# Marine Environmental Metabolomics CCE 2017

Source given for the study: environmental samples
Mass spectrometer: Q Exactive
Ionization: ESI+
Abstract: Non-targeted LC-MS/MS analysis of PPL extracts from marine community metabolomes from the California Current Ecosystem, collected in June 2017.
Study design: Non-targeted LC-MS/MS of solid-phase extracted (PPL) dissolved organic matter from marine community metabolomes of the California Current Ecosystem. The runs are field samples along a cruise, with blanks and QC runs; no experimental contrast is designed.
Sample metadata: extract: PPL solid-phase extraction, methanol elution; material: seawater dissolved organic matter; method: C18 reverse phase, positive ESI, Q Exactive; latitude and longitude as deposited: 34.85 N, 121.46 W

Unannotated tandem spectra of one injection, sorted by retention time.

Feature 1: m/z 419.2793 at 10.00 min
m/z 419.2803 i 1000
m/z 401.2271 i 21
m/z 321.1695 i 65
m/z 221.1539 i 21
m/z 209.1175 i 391
m/z 181.1226 i 277
m/z 180.1148 i 23
m/z 137.0966 i 29
m/z 125.0963 i 38
m/z 97.1014 i 35

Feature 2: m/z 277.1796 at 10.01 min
m/z 277.1810 i 38
m/z 259.1695 i 67
m/z 221.1177 i 511
m/z 203.1070 i 209
m/z 165.0550 i 1000
m/z 147.0443 i 762

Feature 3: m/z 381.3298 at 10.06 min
m/z 381.3300 i 1000
m/z 365.2968 i 35
m/z 363.3184 i 79
m/z 347.2886 i 27
m/z 147.1168 i 7
m/z 147.0223 i 8
m/z 145.0430 i 167
m/z 131.0273 i 32
m/z 129.0479 i 126
m/z 95.0160 i 7

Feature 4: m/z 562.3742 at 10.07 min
m/z 562.3748 i 843
m/z 178.1076 i 55
m/z 132.1021 i 222
m/z 104.1071 i 1000
m/z 86.0966 i 46

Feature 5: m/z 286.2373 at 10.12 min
m/z 286.2380 i 59
m/z 174.1128 i 145
m/z 156.1022 i 1000
m/z 128.1072 i 515

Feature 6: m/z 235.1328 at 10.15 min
m/z 235.1328 i 713
m/z 217.1226 i 1000
m/z 189.1636 i 83
m/z 179.0709 i 104
m/z 175.1482 i 77
m/z 175.1125 i 99
m/z 175.0753 i 113
m/z 147.0808 i 78
m/z 133.1013 i 97
m/z 119.0856 i 101

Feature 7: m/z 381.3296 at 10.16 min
m/z 381.3300 i 1000
m/z 365.2984 i 25
m/z 363.3200 i 61
m/z 363.2301 i 8
m/z 347.2876 i 19
m/z 145.0430 i 171
m/z 131.0272 i 26
m/z 129.0479 i 141
m/z 113.0168 i 10
m/z 95.0860 i 7

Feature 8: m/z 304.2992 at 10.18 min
m/z 304.2996 i 1000
m/z 212.2375 i 225
m/z 91.0543 i 400
m/z 80.0497 i 14

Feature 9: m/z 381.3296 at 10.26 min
m/z 381.3300 i 1000
m/z 365.2992 i 34
m/z 363.3198 i 64
m/z 347.2881 i 26
m/z 147.0215 i 5
m/z 145.0430 i 165
m/z 131.0272 i 25
m/z 129.0480 i 141
m/z 113.0164 i 9

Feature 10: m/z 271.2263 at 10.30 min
m/z 271.2288 i 1000
m/z 217.1950 i 456
m/z 137.1325 i 399
m/z 135.1169 i 390
m/z 109.1013 i 541
m/z 97.1013 i 483
m/z 95.0856 i 842
m/z 85.0650 i 586
m/z 83.0857 i 586
m/z 81.0701 i 620

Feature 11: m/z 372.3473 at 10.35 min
m/z 354.3372 i 458
m/z 336.3265 i 387
m/z 319.2993 i 793
m/z 301.2883 i 322
m/z 111.1170 i 567
m/z 109.1012 i 488
m/z 97.1013 i 1000
m/z 95.0856 i 752
m/z 83.0857 i 909
m/z 81.0701 i 698

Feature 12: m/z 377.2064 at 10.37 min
m/z 377.2096 i 1000
m/z 359.2598 i 89
m/z 321.1414 i 77
m/z 173.1328 i 115
m/z 159.1173 i 74
m/z 121.1018 i 81
m/z 97.1012 i 98
m/z 95.0857 i 111
m/z 93.0699 i 99
m/z 83.0856 i 103

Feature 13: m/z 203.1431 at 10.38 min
m/z 203.1434 i 1000
m/z 185.1328 i 279
m/z 170.1093 i 106
m/z 161.1327 i 24
m/z 161.0962 i 10
m/z 159.1173 i 12
m/z 157.1015 i 49
m/z 143.0859 i 9
m/z 119.0857 i 25

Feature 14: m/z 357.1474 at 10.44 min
m/z 357.1472 i 1000
m/z 339.2294 i 18
m/z 321.2587 i 15
m/z 296.2946 i 299
m/z 228.1310 i 19
m/z 121.1013 i 13
m/z 121.0646 i 18
m/z 113.0596 i 15
m/z 109.1012 i 14
m/z 95.0856 i 12

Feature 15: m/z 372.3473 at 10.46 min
m/z 355.3211 i 331
m/z 354.3374 i 344
m/z 319.2996 i 544
m/z 123.1169 i 271
m/z 111.1169 i 593
m/z 109.1013 i 387
m/z 97.1013 i 1000
m/z 95.0856 i 687
m/z 83.0857 i 866
m/z 81.0701 i 614

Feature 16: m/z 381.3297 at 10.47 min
m/z 381.3301 i 1000
m/z 365.2987 i 31
m/z 363.3199 i 62
m/z 347.2878 i 23
m/z 145.0430 i 144
m/z 131.0271 i 26
m/z 129.0480 i 135
m/z 113.0167 i 11
m/z 95.0859 i 7
m/z 95.0161 i 6

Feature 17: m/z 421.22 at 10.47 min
m/z 321.1433 i 1000
m/z 226.9522 i 45
m/z 221.0551 i 429
m/z 216.9233 i 130
m/z 203.0444 i 190
m/z 146.9818 i 940
m/z 109.1014 i 45
m/z 90.9767 i 155
m/z 81.0700 i 53
m/z 80.9481 i 137

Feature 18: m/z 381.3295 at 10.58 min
m/z 381.3301 i 1000
m/z 365.2988 i 28
m/z 363.3203 i 72
m/z 347.2886 i 22
m/z 321.2036 i 24
m/z 147.0221 i 8
m/z 145.0430 i 157
m/z 131.0271 i 20
m/z 129.0481 i 136
m/z 81.0700 i 5

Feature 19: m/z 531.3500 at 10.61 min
m/z 531.3544 i 1000
m/z 513.2835 i 387
m/z 495.2669 i 27
m/z 487.5076 i 28
m/z 469.2907 i 32
m/z 459.2374 i 44
m/z 387.1783 i 39
m/z 335.1997 i 21
m/z 124.1633 i 21
m/z 112.8551 i 22

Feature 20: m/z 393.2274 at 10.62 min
m/z 239.1495 i 124
m/z 177.1123 i 49
m/z 167.0345 i 44
m/z 149.0236 i 584
m/z 133.0861 i 412
m/z 115.0753 i 45
m/z 89.0598 i 1000
m/z 85.1013 i 196

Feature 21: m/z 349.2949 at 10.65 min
m/z 349.2957 i 64
m/z 195.1229 i 222
m/z 177.1124 i 73
m/z 151.0967 i 62
m/z 133.0860 i 381
m/z 107.0704 i 84
m/z 89.0598 i 1000
m/z 85.1013 i 203

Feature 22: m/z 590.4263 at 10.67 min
m/z 573.4006 i 211
m/z 291.2317 i 442
m/z 247.2058 i 317
m/z 177.1125 i 249
m/z 165.0912 i 235
m/z 147.0806 i 129
m/z 133.0861 i 780
m/z 121.0650 i 283
m/z 89.0599 i 1000
m/z 85.1015 i 222

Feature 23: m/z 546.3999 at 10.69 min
m/z 529.3740 i 366
m/z 403.2337 i 220
m/z 291.2317 i 400
m/z 247.2059 i 303
m/z 177.1124 i 242
m/z 165.0912 i 276
m/z 133.0861 i 744
m/z 121.0649 i 360
m/z 89.0598 i 1000
m/z 85.1013 i 232

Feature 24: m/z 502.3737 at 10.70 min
m/z 485.3476 i 404
m/z 359.2071 i 648
m/z 291.2318 i 452
m/z 247.2059 i 272
m/z 177.1124 i 223
m/z 165.0912 i 411
m/z 133.0860 i 752
m/z 121.0649 i 565
m/z 89.0598 i 1000
m/z 85.1013 i 239

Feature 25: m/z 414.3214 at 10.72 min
m/z 397.2950 i 90
m/z 291.2313 i 72
m/z 271.1540 i 1000
m/z 209.1179 i 96
m/z 177.1122 i 69
m/z 165.0913 i 401
m/z 133.0861 i 231
m/z 121.0649 i 593
m/z 89.0598 i 395
m/z 85.1014 i 172

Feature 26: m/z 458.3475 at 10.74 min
m/z 441.3203 i 276
m/z 315.1803 i 1000
m/z 291.2321 i 191
m/z 247.2060 i 127
m/z 209.1178 i 211
m/z 165.0914 i 614
m/z 133.0861 i 708
m/z 121.0649 i 808
m/z 89.0599 i 832
m/z 85.1015 i 240

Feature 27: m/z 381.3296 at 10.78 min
m/z 381.3304 i 1000
m/z 365.3001 i 32
m/z 363.3203 i 70
m/z 347.2890 i 29
m/z 343.2212 i 5
m/z 145.0431 i 165
m/z 131.0275 i 22
m/z 129.0480 i 133
m/z 113.0165 i 6
m/z 81.0701 i 6

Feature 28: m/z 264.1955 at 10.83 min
m/z 264.1960 i 1000
m/z 223.2060 i 80
m/z 152.0708 i 802
m/z 137.0473 i 205

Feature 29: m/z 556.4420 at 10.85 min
m/z 539.4155 i 137
m/z 371.2280 i 59
m/z 301.2728 i 62
m/z 257.2476 i 100
m/z 177.1123 i 203
m/z 133.0861 i 532
m/z 117.0912 i 73
m/z 89.0598 i 1000
m/z 87.0441 i 46
m/z 85.1014 i 163

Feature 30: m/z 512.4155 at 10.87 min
m/z 495.3903 i 184
m/z 327.2019 i 125
m/z 301.2750 i 55
m/z 257.2472 i 71
m/z 213.2212 i 39
m/z 177.1122 i 185
m/z 133.0861 i 563
m/z 117.0915 i 49
m/z 89.0598 i 1000
m/z 85.1013 i 187

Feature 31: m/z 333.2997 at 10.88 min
m/z 221.1202 i 103
m/z 151.0967 i 757
m/z 133.0860 i 210
m/z 122.9783 i 101
m/z 108.9958 i 99
m/z 107.0702 i 72
m/z 104.9679 i 60
m/z 89.0598 i 1000
m/z 85.1014 i 763

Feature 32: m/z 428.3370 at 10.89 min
m/z 336.3264 i 834
m/z 319.3007 i 802
m/z 271.1543 i 1000
m/z 165.0912 i 390
m/z 121.0650 i 829
m/z 109.1013 i 413
m/z 95.0855 i 493
m/z 89.0598 i 409
m/z 85.1013 i 404
m/z 81.0700 i 422

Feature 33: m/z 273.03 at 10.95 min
m/z 273.0270 i 689
m/z 194.1092 i 1000
m/z 193.1015 i 252
m/z 179.0856 i 726
m/z 178.0779 i 40
m/z 165.0702 i 720

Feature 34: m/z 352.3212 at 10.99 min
m/z 352.3218 i 250
m/z 335.2946 i 1000
m/z 317.2842 i 152
m/z 141.1275 i 153
m/z 137.1327 i 178
m/z 123.1170 i 367
m/z 109.1014 i 558
m/z 95.0857 i 930
m/z 83.0858 i 180
m/z 81.0701 i 925

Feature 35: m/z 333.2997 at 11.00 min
m/z 327.2836 i 44
m/z 151.0969 i 620
m/z 133.0863 i 83
m/z 124.9559 i 42
m/z 122.9785 i 71
m/z 107.0852 i 41
m/z 104.9683 i 54
m/z 103.9264 i 38
m/z 89.0598 i 1000
m/z 85.1014 i 236

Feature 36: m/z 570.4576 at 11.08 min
m/z 553.4308 i 128
m/z 371.2280 i 100
m/z 271.2632 i 68
m/z 177.1125 i 230
m/z 133.0861 i 586
m/z 117.0911 i 63
m/z 89.0599 i 1000
m/z 87.0443 i 34
m/z 85.1013 i 142

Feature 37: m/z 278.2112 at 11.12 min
m/z 278.2115 i 1000
m/z 237.2219 i 40
m/z 202.7852 i 25
m/z 166.0865 i 610
m/z 151.0628 i 230

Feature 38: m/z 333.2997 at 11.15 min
m/z 170.1664 i 53
m/z 151.0962 i 419
m/z 151.0859 i 61
m/z 133.0862 i 92
m/z 107.0707 i 93
m/z 104.9682 i 54
m/z 89.0599 i 1000
m/z 85.1014 i 223

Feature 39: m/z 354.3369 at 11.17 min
m/z 354.3383 i 509
m/z 319.2990 i 338
m/z 123.1171 i 296
m/z 111.1171 i 531
m/z 109.1014 i 319
m/z 103.0756 i 437
m/z 97.1014 i 1000
m/z 95.0857 i 615
m/z 83.0858 i 910
m/z 81.0701 i 642

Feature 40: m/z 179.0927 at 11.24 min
m/z 179.0931 i 190
m/z 161.0824 i 33
m/z 137.0824 i 1000
m/z 120.0558 i 59
m/z 110.0711 i 32
m/z 96.0557 i 34
m/z 95.0605 i 208

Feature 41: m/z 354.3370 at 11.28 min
m/z 319.2997 i 611
m/z 301.2884 i 287
m/z 123.1169 i 307
m/z 121.1013 i 254
m/z 111.1170 i 477
m/z 109.1013 i 529
m/z 97.1013 i 1000
m/z 95.0856 i 858
m/z 83.0857 i 905
m/z 81.0701 i 647

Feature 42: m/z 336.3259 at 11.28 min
m/z 336.3266 i 348
m/z 319.2997 i 811
m/z 301.2887 i 415
m/z 123.1169 i 387
m/z 121.1013 i 329
m/z 109.1013 i 731
m/z 97.1013 i 548
m/z 95.0856 i 1000
m/z 83.0857 i 645
m/z 81.0701 i 981

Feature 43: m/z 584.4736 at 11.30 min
m/z 567.4490 i 108
m/z 371.2281 i 49
m/z 285.2788 i 79
m/z 177.1122 i 183
m/z 133.0861 i 488
m/z 117.0911 i 46
m/z 97.1016 i 40
m/z 89.0599 i 1000
m/z 87.0443 i 66
m/z 85.1014 i 139

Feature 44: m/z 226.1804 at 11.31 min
m/z 226.1805 i 354
m/z 209.1539 i 256
m/z 191.1432 i 254
m/z 173.1327 i 1000
m/z 163.1483 i 331
m/z 131.0857 i 480
m/z 107.0856 i 578
m/z 95.0856 i 886
m/z 93.0700 i 396
m/z 81.0701 i 913

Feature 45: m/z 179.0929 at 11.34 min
m/z 179.0931 i 186
m/z 137.0824 i 1000
m/z 120.0559 i 56
m/z 110.0716 i 36
m/z 96.0557 i 31
m/z 95.0605 i 230

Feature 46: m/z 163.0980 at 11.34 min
m/z 163.0981 i 863
m/z 140.0820 i 321
m/z 136.0871 i 309
m/z 123.0792 i 332
m/z 122.0715 i 1000
m/z 98.0716 i 72
m/z 97.0763 i 53
m/z 95.0605 i 95
m/z 82.0528 i 358
m/z 81.0450 i 391

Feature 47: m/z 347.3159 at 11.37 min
m/z 151.0968 i 335
m/z 133.0863 i 143
m/z 107.0702 i 45
m/z 89.0599 i 1000
m/z 85.1015 i 227

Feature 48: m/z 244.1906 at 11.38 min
m/z 181.1591 i 745
m/z 163.1485 i 1000
m/z 121.1013 i 354
m/z 111.0807 i 188
m/z 107.0857 i 288
m/z 97.1014 i 653
m/z 95.0857 i 395
m/z 93.0700 i 196
m/z 83.0858 i 657
m/z 81.0702 i 471

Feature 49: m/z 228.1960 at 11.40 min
m/z 193.1591 i 342
m/z 175.1486 i 632
m/z 163.9653 i 532
m/z 119.9754 i 425
m/z 118.9678 i 233
m/z 109.1012 i 632
m/z 97.1012 i 267
m/z 95.0856 i 1000
m/z 83.0858 i 392
m/z 81.0702 i 343

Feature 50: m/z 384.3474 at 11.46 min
m/z 338.3418 i 1000
m/z 321.3153 i 335
m/z 303.3043 i 208
m/z 149.1330 i 126
m/z 135.1167 i 160
m/z 109.1015 i 130
m/z 97.1013 i 297
m/z 95.0855 i 154
m/z 83.0858 i 317
m/z 81.0701 i 168

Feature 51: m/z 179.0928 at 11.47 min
m/z 179.0930 i 174
m/z 161.0824 i 32
m/z 137.0824 i 1000
m/z 120.0559 i 59
m/z 110.0716 i 31
m/z 96.0554 i 39
m/z 95.0605 i 200

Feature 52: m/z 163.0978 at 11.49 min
m/z 163.0982 i 924
m/z 140.0821 i 318
m/z 136.0872 i 362
m/z 123.0793 i 357
m/z 122.0716 i 1000
m/z 98.0716 i 59
m/z 97.0764 i 65
m/z 95.0605 i 102
m/z 82.0528 i 404
m/z 81.0450 i 442

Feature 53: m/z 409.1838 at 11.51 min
m/z 204.0881 i 230
m/z 172.1158 i 1000
m/z 116.0530 i 791
m/z 89.0422 i 41

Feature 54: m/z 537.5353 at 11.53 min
m/z 537.5341 i 83
m/z 299.3053 i 195
m/z 282.2791 i 1000
m/z 281.2951 i 241

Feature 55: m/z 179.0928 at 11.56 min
m/z 179.0931 i 170
m/z 137.0824 i 1000
m/z 120.0558 i 58
m/z 96.0558 i 36
m/z 95.0605 i 238

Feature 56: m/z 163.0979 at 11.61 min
m/z 163.0980 i 951
m/z 140.0821 i 311
m/z 136.0871 i 307
m/z 123.0792 i 337
m/z 122.0715 i 1000
m/z 98.0713 i 57
m/z 97.0762 i 54
m/z 95.0605 i 106
m/z 82.0527 i 353
m/z 81.0449 i 334

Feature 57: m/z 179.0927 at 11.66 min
m/z 179.0932 i 179
m/z 161.0831 i 34
m/z 137.0824 i 1000
m/z 120.0558 i 57
m/z 96.0557 i 35
m/z 95.0605 i 244

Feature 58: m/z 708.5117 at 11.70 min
m/z 665.4631 i 77
m/z 663.4550 i 579
m/z 609.4028 i 63
m/z 607.3920 i 651
m/z 551.3287 i 595
m/z 497.2739 i 79
m/z 495.2664 i 1000
m/z 439.2036 i 514
m/z 383.1402 i 212
m/z 327.0767 i 71

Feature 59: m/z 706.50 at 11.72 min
m/z 663.4542 i 460
m/z 607.3920 i 622
m/z 551.3290 i 513
m/z 495.2661 i 1000
m/z 439.2038 i 506
m/z 383.1412 i 271
m/z 327.0771 i 81

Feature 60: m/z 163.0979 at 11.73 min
m/z 163.0981 i 891
m/z 140.0822 i 248
m/z 136.0871 i 303
m/z 123.0793 i 332
m/z 122.0715 i 1000
m/z 98.0715 i 55
m/z 97.0762 i 59
m/z 95.0605 i 113
m/z 82.0528 i 385
m/z 81.0450 i 343

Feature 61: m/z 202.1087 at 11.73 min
m/z 202.1088 i 181
m/z 179.0929 i 163
m/z 161.0824 i 1000
m/z 134.0714 i 35
m/z 121.0634 i 31
m/z 120.0558 i 164
m/z 93.0450 i 53
m/z 79.0293 i 35

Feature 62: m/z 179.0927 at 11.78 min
m/z 179.0930 i 179
m/z 161.0830 i 33
m/z 137.0824 i 1000
m/z 120.0558 i 61
m/z 110.0717 i 31
m/z 96.0559 i 37
m/z 95.0605 i 227

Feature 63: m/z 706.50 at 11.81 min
m/z 663.4534 i 222
m/z 607.3925 i 338
m/z 551.3295 i 437
m/z 495.2662 i 1000
m/z 439.2036 i 489
m/z 383.1414 i 242
m/z 327.0774 i 83

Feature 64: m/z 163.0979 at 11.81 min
m/z 163.0980 i 818
m/z 140.0819 i 290
m/z 136.0871 i 336
m/z 123.0792 i 326
m/z 122.0714 i 1000
m/z 98.0714 i 48
m/z 97.0760 i 61
m/z 95.0605 i 117
m/z 82.0528 i 373
m/z 81.0450 i 439

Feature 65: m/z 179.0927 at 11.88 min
m/z 179.0933 i 193
m/z 161.0823 i 33
m/z 137.0824 i 1000
m/z 120.0558 i 63
m/z 110.0714 i 44
m/z 96.0556 i 36
m/z 95.0605 i 227

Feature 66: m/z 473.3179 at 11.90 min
m/z 473.3175 i 90
m/z 417.2559 i 406
m/z 361.1934 i 1000
m/z 305.1299 i 402
m/z 249.0677 i 206

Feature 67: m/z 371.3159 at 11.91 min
m/z 147.0654 i 1000
m/z 129.0548 i 667
m/z 111.0442 i 289
m/z 101.0599 i 456
m/z 83.0493 i 52

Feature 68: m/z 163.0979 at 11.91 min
m/z 163.0981 i 905
m/z 140.0821 i 317
m/z 136.0872 i 335
m/z 123.0792 i 310
m/z 122.0715 i 1000
m/z 98.0714 i 85
m/z 97.0763 i 56
m/z 95.0604 i 112
m/z 82.0528 i 360
m/z 81.0450 i 363

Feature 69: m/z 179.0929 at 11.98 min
m/z 179.0931 i 189
m/z 161.0826 i 38
m/z 137.0824 i 1000
m/z 120.0560 i 74
m/z 110.0717 i 35
m/z 96.0560 i 38
m/z 95.0605 i 220

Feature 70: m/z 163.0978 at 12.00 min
m/z 163.0981 i 1000
m/z 140.0821 i 302
m/z 136.0871 i 377
m/z 123.0793 i 370
m/z 122.0714 i 999
m/z 98.0715 i 61
m/z 97.0763 i 64
m/z 95.0604 i 96
m/z 82.0528 i 345
m/z 81.0450 i 318

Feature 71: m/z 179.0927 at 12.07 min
m/z 179.0932 i 193
m/z 161.0834 i 33
m/z 137.0824 i 1000
m/z 120.0557 i 56
m/z 96.0558 i 42
m/z 95.0605 i 214

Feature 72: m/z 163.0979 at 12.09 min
m/z 163.0981 i 931
m/z 140.0820 i 267
m/z 136.0871 i 371
m/z 123.0793 i 313
m/z 122.0715 i 1000
m/z 98.0714 i 68
m/z 97.0762 i 65
m/z 95.0605 i 106
m/z 82.0528 i 399
m/z 81.0450 i 373

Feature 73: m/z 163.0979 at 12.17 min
m/z 163.0981 i 968
m/z 140.0820 i 339
m/z 136.0871 i 417
m/z 123.0793 i 328
m/z 122.0715 i 1000
m/z 98.0715 i 55
m/z 97.0761 i 64
m/z 95.0605 i 114
m/z 82.0528 i 355
m/z 81.0450 i 389

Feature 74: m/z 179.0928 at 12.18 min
m/z 179.0932 i 178
m/z 161.0828 i 38
m/z 137.0824 i 1000
m/z 120.0558 i 55
m/z 96.0558 i 31
m/z 95.0605 i 213

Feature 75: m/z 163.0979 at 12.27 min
m/z 163.0980 i 871
m/z 140.0820 i 330
m/z 136.0871 i 368
m/z 123.0792 i 321
m/z 122.0715 i 1000
m/z 98.0715 i 66
m/z 97.0762 i 50
m/z 95.0605 i 90
m/z 82.0528 i 389
m/z 81.0449 i 368

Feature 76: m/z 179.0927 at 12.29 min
m/z 179.0931 i 205
m/z 161.0825 i 36
m/z 137.0824 i 1000
m/z 120.0558 i 58
m/z 110.0714 i 35
m/z 96.0559 i 32
m/z 95.0605 i 223

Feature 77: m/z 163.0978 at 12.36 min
m/z 163.0981 i 880
m/z 140.0820 i 260
m/z 136.0871 i 394
m/z 123.0793 i 362
m/z 122.0714 i 1000
m/z 98.0715 i 55
m/z 97.0762 i 69
m/z 95.0605 i 117
m/z 82.0528 i 399
m/z 81.0450 i 368

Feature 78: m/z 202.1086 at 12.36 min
m/z 202.1087 i 153
m/z 179.0930 i 139
m/z 161.0824 i 1000
m/z 134.0711 i 34
m/z 121.0633 i 40
m/z 120.0558 i 176
m/z 119.0605 i 32
m/z 93.0449 i 47
m/z 79.0295 i 36

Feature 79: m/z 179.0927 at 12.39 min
m/z 179.0932 i 176
m/z 161.0824 i 33
m/z 137.0824 i 1000
m/z 120.0558 i 49
m/z 110.0715 i 39
m/z 96.0559 i 40
m/z 95.0605 i 227

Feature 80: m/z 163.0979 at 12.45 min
m/z 163.0980 i 921
m/z 140.0820 i 289
m/z 136.0871 i 408
m/z 123.0792 i 333
m/z 122.0715 i 1000
m/z 98.0715 i 54
m/z 97.0762 i 65
m/z 95.0605 i 103
m/z 82.0528 i 361
m/z 81.0450 i 381

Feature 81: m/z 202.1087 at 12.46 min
m/z 202.1088 i 154
m/z 179.0929 i 162
m/z 161.0824 i 1000
m/z 121.0635 i 36
m/z 120.0559 i 141
m/z 93.0451 i 50
m/z 79.0293 i 38

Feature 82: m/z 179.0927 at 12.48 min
m/z 179.0932 i 210
m/z 161.0827 i 39
m/z 137.0824 i 1000
m/z 120.0557 i 57
m/z 110.0716 i 32
m/z 96.0559 i 37
m/z 95.0605 i 209

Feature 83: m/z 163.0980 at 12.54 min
m/z 163.0981 i 869
m/z 140.0820 i 278
m/z 136.0872 i 345
m/z 123.0793 i 360
m/z 122.0715 i 1000
m/z 98.0716 i 58
m/z 97.0762 i 68
m/z 95.0605 i 105
m/z 82.0528 i 396
m/z 81.0450 i 397

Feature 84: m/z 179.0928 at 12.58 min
m/z 179.0932 i 187
m/z 161.0831 i 33
m/z 137.0824 i 1000
m/z 120.0559 i 50
m/z 96.0557 i 39
m/z 95.0605 i 196

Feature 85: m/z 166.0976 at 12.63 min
m/z 166.0978 i 408
m/z 148.0870 i 48
m/z 125.0712 i 51
m/z 124.0872 i 1000
m/z 123.0751 i 111
m/z 122.0714 i 46
m/z 107.0604 i 58
m/z 83.0606 i 98

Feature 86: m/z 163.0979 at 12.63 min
m/z 163.0981 i 934
m/z 140.0821 i 262
m/z 136.0872 i 408
m/z 123.0793 i 351
m/z 122.0715 i 1000
m/z 98.0714 i 54
m/z 97.0762 i 63
m/z 95.0605 i 100
m/z 82.0528 i 411
m/z 81.0450 i 393

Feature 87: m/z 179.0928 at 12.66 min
m/z 179.0930 i 169
m/z 161.0824 i 40
m/z 138.0664 i 31
m/z 137.0824 i 1000
m/z 120.0558 i 53
m/z 110.0714 i 35
m/z 96.0557 i 42
m/z 95.0605 i 215

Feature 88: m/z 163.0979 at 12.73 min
m/z 163.0982 i 932
m/z 140.0820 i 372
m/z 136.0873 i 333
m/z 123.0793 i 305
m/z 122.0715 i 1000
m/z 97.0763 i 61
m/z 95.0606 i 109
m/z 82.0529 i 383
m/z 81.0451 i 403
m/z 79.0295 i 39

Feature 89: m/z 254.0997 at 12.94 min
m/z 254.0996 i 139
m/z 194.0792 i 61
m/z 186.1126 i 32
m/z 172.0971 i 1000
m/z 87.0442 i 510

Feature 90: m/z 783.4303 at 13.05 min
m/z 783.4312 i 1000
m/z 555.2217 i 663
m/z 329.0282 i 156
m/z 273.1806 i 66
m/z 270.9856 i 103

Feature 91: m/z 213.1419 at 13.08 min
m/z 213.1419 i 1000
m/z 197.1108 i 84
m/z 195.1314 i 188
m/z 179.1001 i 60
m/z 162.9932 i 43
m/z 147.0221 i 20
m/z 145.0430 i 308
m/z 131.0274 i 55
m/z 129.0481 i 198
m/z 113.0166 i 13

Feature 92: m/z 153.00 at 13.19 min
m/z 129.9792 i 706
m/z 117.9597 i 146
m/z 112.0181 i 126
m/z 111.9685 i 1000
m/z 106.9631 i 148
m/z 100.0144 i 100
m/z 98.0074 i 366
m/z 89.0021 i 494
m/z 88.9525 i 362
m/z 88.0045 i 86

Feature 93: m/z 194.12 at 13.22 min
m/z 194.1178 i 1000
m/z 170.9729 i 239
m/z 155.9747 i 92
m/z 143.9749 i 39
m/z 142.9785 i 122
m/z 141.9703 i 108
m/z 135.0442 i 469
m/z 129.9791 i 120
m/z 125.9644 i 68
m/z 111.9685 i 189

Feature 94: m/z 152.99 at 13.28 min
m/z 135.9704 i 76
m/z 129.9791 i 685
m/z 117.9596 i 119
m/z 112.0179 i 114
m/z 111.9685 i 1000
m/z 106.9631 i 137
m/z 100.0143 i 88
m/z 98.0074 i 395
m/z 89.0021 i 489
m/z 88.9525 i 368
